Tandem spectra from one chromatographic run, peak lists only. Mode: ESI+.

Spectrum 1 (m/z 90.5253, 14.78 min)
mz,intensity
87.0030,999
77.9979,156
88.0037,153
88.0223,114
79.0185,86

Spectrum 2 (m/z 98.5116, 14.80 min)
mz,intensity
87.0036,999
96.0103,433
87.0270,134
89.0014,120
96.9635,109
86.0247,106
92.0063,106
86.0048,102
90.9510,91
90.9359,60

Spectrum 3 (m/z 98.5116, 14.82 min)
mz,intensity
87.0030,999
96.0078,725
88.0051,544
82.9954,278
90.9493,174
97.0086,170
79.0173,120
77.9986,108
78.9980,108
90.0106,108

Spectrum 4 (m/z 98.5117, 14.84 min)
mz,intensity
87.0034,999
96.0081,532
77.9988,104
95.0126,99
86.0068,90
85.8938,59
78.9948,56
87.0908,36

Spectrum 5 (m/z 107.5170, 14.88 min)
mz,intensity
93.0196,999
86.0045,722
84.0152,601
95.0137,293
82.9641,129
97.9529,121
98.0112,113
82.9798,86

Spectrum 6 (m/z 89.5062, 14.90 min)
mz,intensity
87.0034,999
77.9975,126
86.0052,90

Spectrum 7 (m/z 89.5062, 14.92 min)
mz,intensity
87.0033,999
77.9981,149
86.0057,97

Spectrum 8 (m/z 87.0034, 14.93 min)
mz,intensity
84.0139,999
74.9938,174
77.0008,174
75.0079,150
87.0016,116

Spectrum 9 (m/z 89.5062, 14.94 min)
mz,intensity
87.0035,999
86.0056,191
77.9976,172
82.9964,61

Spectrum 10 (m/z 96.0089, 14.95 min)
mz,intensity
87.0038,999
96.0101,331
77.9978,275
86.0064,106
90.9468,62
82.9961,58
75.0090,49

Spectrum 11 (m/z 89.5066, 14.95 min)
mz,intensity
87.0043,999
77.9974,120
86.0015,51
86.9472,37
77.0011,32
79.0176,32

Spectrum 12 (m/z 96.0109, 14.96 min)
mz,intensity
87.0039,999
96.0091,377
77.9979,122
86.0052,88
90.9469,43

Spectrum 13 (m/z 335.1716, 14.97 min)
mz,intensity
333.1494,999
311.8860,856
250.9001,714
279.8950,650
243.9203,587
309.8830,587
254.8528,523
222.0060,507
252.0806,491
225.9667,460

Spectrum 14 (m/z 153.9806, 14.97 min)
mz,intensity
132.9588,999
150.9680,560
90.9468,515
100.9444,405
111.9856,377
130.9655,248
84.9573,205
142.9547,169
140.9505,166
131.9773,144

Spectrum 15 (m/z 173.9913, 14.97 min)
mz,intensity
90.9481,999
167.9716,579
149.9594,566
149.9457,539
150.9709,496
131.0026,393
90.9023,376
132.9602,366
155.9759,330
150.0157,316

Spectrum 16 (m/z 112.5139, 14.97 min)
mz,intensity
97.0099,999
87.0039,952
90.9474,778
99.0131,557
88.0048,504
98.0061,383
100.9433,269
93.0195,161
89.0028,139
99.9477,139

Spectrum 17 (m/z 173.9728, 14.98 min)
mz,intensity
90.9462,999
149.9606,749
150.9675,480
100.9429,440
132.9596,417
149.0074,302
90.9029,292
111.9825,289
108.9593,276
155.9762,263

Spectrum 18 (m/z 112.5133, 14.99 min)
mz,intensity
90.9468,999
88.0035,750
97.0097,719
99.0124,598
87.0044,429
100.9440,367
89.0023,216
96.0089,171
106.0163,166
108.9595,140

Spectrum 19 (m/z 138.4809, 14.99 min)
mz,intensity
99.9483,999
116.9736,272
109.9449,246
126.0309,198
126.9738,180
90.9457,132
114.9529,132
134.9946,114
96.9763,95
117.0353,87

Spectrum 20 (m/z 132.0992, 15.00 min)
mz,intensity
86.0958,999
113.9637,771
90.9462,421
100.9426,384
88.0060,224
87.0029,213
116.9697,185
132.1031,185
112.0269,122
108.9561,117

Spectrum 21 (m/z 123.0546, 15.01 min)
mz,intensity
99.9474,999
90.9467,383
84.9588,233
113.9629,222
80.0480,191
109.9437,180
123.0550,128
100.9471,119
81.9355,96
78.0331,84

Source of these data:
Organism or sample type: Mus musculus
Mass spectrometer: maXis
Preparation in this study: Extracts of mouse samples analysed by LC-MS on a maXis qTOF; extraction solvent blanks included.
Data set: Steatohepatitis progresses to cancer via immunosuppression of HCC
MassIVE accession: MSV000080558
